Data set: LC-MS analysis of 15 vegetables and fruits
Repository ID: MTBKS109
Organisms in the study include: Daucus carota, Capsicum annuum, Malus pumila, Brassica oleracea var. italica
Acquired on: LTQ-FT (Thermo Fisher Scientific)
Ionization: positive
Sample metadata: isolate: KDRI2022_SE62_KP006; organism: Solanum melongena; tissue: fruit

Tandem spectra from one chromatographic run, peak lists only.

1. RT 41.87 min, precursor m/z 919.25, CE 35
303.13=738
465.05=224
611.08=63
757.05=999

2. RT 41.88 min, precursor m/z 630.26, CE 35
222.01=999
378.15=123
392.14=155
409.16=142
449.37=69
466.26=53
529.41=76
586.32=54
612.26=152
613.27=622
614.34=62

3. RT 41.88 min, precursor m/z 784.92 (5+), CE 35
767.56=105
771.02=80
772.79=353
774.67=107
776.16=123
925.34=125
935.47=152
942.02=85
945.76=95
948.59=336
949.38=200
951.77=110
953.19=999
959.80=198

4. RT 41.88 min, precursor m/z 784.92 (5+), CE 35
770.77=287
772.63=622
921.04=177
925.11=216
930.69=186
935.51=191
944.12=358
948.09=346
948.84=842
951.44=188
952.67=999
953.28=919
955.15=197
959.47=486

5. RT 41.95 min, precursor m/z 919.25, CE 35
303.09=731
465.02=239
611.12=77
757.04=999

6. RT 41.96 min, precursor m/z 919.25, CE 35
303.03=896
304.07=116
465.06=280
466.06=63
611.09=84
627.02=33
757.12=999
758.13=403

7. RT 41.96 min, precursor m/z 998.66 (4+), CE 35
970.05=407
972.40=638
976.55=830
977.31=618
981.06=922
983.70=734
985.72=604
988.19=590
1176.50=754
1213.16=436
1263.91=419
1270.32=999
1293.84=826
1294.59=607

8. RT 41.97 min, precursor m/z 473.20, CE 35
165.04=125
207.14=123
222.02=875
223.20=101
225.07=999
293.15=86
310.30=153
311.24=122
429.33=114
437.01=162
455.07=530
456.10=184
457.28=220
464.65=51

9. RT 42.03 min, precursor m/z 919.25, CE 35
303.06=833
304.08=105
465.07=292
466.17=49
611.11=105
627.14=43
757.12=999
758.08=300

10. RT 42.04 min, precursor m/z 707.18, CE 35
323.02=226
341.08=98
497.09=108
514.42=87
515.05=999
688.13=33
689.34=34

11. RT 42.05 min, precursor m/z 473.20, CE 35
164.90=99
207.07=80
221.03=98
222.03=999
223.09=82
225.17=524
239.10=84
292.98=131
310.20=180
311.20=281
429.27=70
455.22=391
456.32=152
457.33=145

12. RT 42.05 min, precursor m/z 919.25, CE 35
303.05=638
304.06=350
305.05=35
465.13=167
466.05=168
611.13=42
612.12=80
757.17=233
758.14=999
759.14=180

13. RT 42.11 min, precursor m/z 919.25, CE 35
303.07=865
304.10=94
465.05=291
466.12=36
611.09=115
627.15=40
757.06=999
758.16=226

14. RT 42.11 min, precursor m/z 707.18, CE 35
323.12=226
341.08=62
468.97=30
497.06=108
514.96=999
688.37=31

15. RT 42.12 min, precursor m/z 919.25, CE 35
303.04=788
304.07=434
305.07=84
465.06=188
466.02=205
467.19=45
611.08=60
612.13=106
628.04=33
757.29=298
758.16=999
759.11=364

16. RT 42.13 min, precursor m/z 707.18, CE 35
323.12=232
324.18=108
341.08=66
498.15=215
514.95=999
515.95=761
580.72=61
592.22=68
600.52=58
626.80=120
642.80=113
689.51=150
690.63=183
699.04=64

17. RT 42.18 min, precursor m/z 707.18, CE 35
323.14=248
341.02=123
468.86=30
497.02=152
514.41=109
515.08=999
689.15=32

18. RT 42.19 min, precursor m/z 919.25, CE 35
303.05=757
304.11=455
305.18=85
465.09=236
466.07=186
467.06=41
611.13=55
612.12=99
628.16=31
757.28=294
758.13=999
759.14=333

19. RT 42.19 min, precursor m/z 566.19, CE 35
250.02=34
268.07=558
394.10=74
404.15=999
430.17=90

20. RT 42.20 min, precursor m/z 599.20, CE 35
461.13=189
479.06=87
485.12=66
515.11=55
527.07=121
545.16=122
563.11=958
580.97=999
584.68=36

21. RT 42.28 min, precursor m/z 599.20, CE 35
332.33=36
350.30=92
461.05=187
479.02=77
485.15=46
515.10=55
527.13=81
545.09=111
554.40=52
563.09=999
580.97=818
584.65=44

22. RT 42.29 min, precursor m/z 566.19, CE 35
268.06=618
394.25=68
404.11=999
430.16=85
548.26=30

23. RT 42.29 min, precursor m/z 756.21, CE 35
302.08=999
464.16=112

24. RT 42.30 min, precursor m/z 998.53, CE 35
412.34=223
413.50=49
574.41=38
720.47=999
721.49=290
852.52=492
853.61=198
866.54=461
867.55=158
998.55=215

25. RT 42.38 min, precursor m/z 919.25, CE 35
303.04=683
465.08=223
611.10=37
757.10=999

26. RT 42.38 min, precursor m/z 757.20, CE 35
257.13=33
302.08=689
303.07=999
464.09=66
465.11=123

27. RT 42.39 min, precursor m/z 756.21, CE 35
302.03=999
464.07=106

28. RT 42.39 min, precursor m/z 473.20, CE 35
164.91=129
221.98=999
223.07=122
236.07=54
239.19=44
253.22=40
293.32=135
310.18=109
311.14=136
325.56=42
454.65=85
455.28=220
456.27=181
457.34=106

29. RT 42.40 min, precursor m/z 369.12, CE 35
144.95=70
176.94=999
351.19=39

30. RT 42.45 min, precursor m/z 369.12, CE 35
144.90=65
176.97=999

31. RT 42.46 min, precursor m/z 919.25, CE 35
303.06=704
465.15=230
757.02=999

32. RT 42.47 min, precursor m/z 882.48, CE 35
394.34=86
412.37=586
413.37=128
720.49=999
721.50=376
736.46=897
737.47=368
864.56=276
865.61=87
882.54=280

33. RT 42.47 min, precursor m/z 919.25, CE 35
303.02=851
304.10=195
465.01=302
466.15=104
627.16=32
757.08=999
758.12=722

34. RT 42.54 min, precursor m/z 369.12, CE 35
144.94=57
176.89=999

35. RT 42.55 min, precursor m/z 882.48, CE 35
394.36=80
412.37=608
413.39=158
720.49=999
721.53=334
736.46=802
737.56=334
864.46=101
865.43=43
882.51=231

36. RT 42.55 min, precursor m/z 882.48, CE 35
394.36=50
395.43=22
412.34=488
413.41=156
414.48=22
720.50=691
721.49=422
722.48=106
736.47=650
737.48=339
738.52=90
864.54=80
865.60=31
882.49=999

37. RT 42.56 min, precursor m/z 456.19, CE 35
155.88=116
173.98=151
282.11=122
300.09=999
318.07=303
438.10=184

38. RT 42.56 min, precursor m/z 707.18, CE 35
323.05=294
341.09=130
355.01=34
469.08=39
497.12=124
515.00=999
688.20=37

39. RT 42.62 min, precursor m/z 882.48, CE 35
394.41=83
412.37=581
413.33=153
720.48=999
721.47=444
736.43=941
737.48=378
864.55=95
865.54=38
882.47=289

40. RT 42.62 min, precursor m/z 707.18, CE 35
323.05=260
341.09=110
468.95=52
496.67=34
497.27=112
514.96=999

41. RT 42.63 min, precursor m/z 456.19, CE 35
155.89=105
174.08=141
282.11=106
300.02=999
318.06=343
438.08=134

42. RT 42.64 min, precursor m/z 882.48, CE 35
394.34=63
395.30=24
412.34=431
413.36=171
720.48=666
721.47=385
722.50=103
736.48=608
737.48=360
738.60=90
864.47=88
865.49=62
866.61=25
882.50=999

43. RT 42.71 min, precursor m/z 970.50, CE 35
952.47=999

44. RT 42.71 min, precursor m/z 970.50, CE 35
952.49=999
953.45=428

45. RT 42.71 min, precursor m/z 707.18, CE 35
323.10=264
340.95=109
468.94=59
497.10=139
514.44=90
515.09=999
688.31=33

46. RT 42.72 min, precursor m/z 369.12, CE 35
144.91=40
145.98=52
162.97=67
176.92=710
177.99=999

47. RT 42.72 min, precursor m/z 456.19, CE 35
155.95=135
174.14=244
282.05=59
291.41=32
300.07=999
318.12=398
363.27=30
368.36=35
391.80=33
420.26=34
427.51=34
438.06=184

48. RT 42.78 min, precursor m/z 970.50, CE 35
952.49=999

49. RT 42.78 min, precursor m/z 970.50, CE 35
952.43=999
953.47=648

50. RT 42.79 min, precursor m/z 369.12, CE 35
144.93=44
145.94=63
163.01=120
176.97=751
177.94=999

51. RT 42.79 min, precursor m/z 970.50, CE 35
953.51=999
954.47=185

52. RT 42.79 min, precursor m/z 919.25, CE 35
302.99=621
465.00=221
757.04=999

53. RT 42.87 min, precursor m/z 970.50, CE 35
952.47=999
953.36=31

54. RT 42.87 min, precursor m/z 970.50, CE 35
952.42=782
953.45=999

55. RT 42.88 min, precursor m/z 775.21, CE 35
323.18=207
482.31=224
582.25=253
594.60=344
612.21=999
613.19=413
693.76=308
728.41=575
739.25=271
745.74=455
748.93=250
756.28=730
757.09=816
758.24=379

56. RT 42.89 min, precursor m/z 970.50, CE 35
909.48=33
953.46=872
954.59=999

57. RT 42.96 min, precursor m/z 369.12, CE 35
144.99=59
176.94=999

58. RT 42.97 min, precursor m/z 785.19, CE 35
271.17=105
299.12=35
303.03=162
464.95=290
493.01=42
622.36=45
734.58=36
752.35=186
753.21=123
756.99=999
759.16=45
766.51=97
769.24=38
772.63=106

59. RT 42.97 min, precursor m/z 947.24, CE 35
418.18=128
492.13=184
493.21=95
622.38=53
755.48=110
840.58=62
865.85=200
872.16=307
873.16=410
900.44=43
914.16=999
915.33=839
928.48=59
929.71=72

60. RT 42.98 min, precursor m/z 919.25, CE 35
303.05=820
304.14=254
465.07=221
466.04=102
756.50=67
757.13=671
758.07=999
